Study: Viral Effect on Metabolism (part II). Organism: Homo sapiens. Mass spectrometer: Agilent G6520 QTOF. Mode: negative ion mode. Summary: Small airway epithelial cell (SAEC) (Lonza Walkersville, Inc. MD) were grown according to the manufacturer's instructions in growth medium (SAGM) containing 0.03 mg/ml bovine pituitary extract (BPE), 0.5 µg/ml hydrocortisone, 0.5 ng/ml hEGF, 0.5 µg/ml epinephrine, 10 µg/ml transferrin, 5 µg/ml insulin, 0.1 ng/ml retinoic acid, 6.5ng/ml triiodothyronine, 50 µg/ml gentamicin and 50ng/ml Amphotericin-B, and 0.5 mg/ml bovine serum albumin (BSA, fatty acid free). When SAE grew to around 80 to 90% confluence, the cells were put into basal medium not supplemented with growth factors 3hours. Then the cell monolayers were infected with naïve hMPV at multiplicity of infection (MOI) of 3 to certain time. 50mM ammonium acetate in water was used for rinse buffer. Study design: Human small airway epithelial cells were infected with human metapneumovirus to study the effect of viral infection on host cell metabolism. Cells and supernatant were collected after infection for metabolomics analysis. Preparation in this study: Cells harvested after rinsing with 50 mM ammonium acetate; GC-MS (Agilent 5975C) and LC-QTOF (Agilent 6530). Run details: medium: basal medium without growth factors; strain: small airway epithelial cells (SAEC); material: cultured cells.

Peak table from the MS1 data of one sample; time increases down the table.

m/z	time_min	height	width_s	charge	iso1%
449.282	7.80	1.3e3	42	-	-
462.279	7.82	1.4e3	27	-	-
174.959	7.83	2.1e3	31	-	-
315.252	7.83	1.6e3	31	-	-
327.018	7.87	1.8e3	14	-	-
210.917	7.88	1.9e3	214	-	-
369.103	7.88	1.4e3	11	-	-
263.103	7.90	2.1e3	20	-	-
276.054	7.90	1.5e3	5	-	-
347.017	7.90	1.3e3	12	-	-
277.054	7.92	1.6e3	52	-	-
463.279	7.93	1.5e3	10	-	-
487.274	7.93	1.3e3	11	-	-
287.046	7.95	1.6e3	31	-	-
244.989	7.95	1.4e3	11	-	-
185.154	7.95	1.3e3	119	-	-
339.191	7.97	1.4e3	13	-	-
157.032	7.97	1.3e3	156	-	-
441.117	7.97	1.2e3	37	-	-
312.990	7.98	1.5e3	18	-	-
480.970	7.98	1.3e3	53	-	-
215.037	8.00	2.3e3	223	-	-
269.248	8.00	2.1e3	23	-	-
307.022	8.00	1.7e3	13	-	-
473.285	8.02	1.6e3	34	-	-
304.170	8.02	1.6e3	48	-	-
234.999	8.03	1.7e3	9	-	-
459.301	8.03	1.4e3	21	-	-
285.256	8.03	1.4e3	18	-	-
116.999	8.03	1.3e3	18	-	-
444.973	8.05	1.8e3	198	-	-
369.098	8.05	1.4e3	12	-	-
295.178	8.07	1.6e3	38	-	-
279.136	8.07	1.2e3	37	-	-
383.123	8.08	1.8e3	27	-	-
474.270	8.08	1.3e3	14	-	-
275.053	8.08	1.3e3	15	-	-
434.282	8.10	1.4e3	6	-	-
344.994	8.10	1.4e3	19	-	-
176.930	8.10	1.3e3	145	-	-
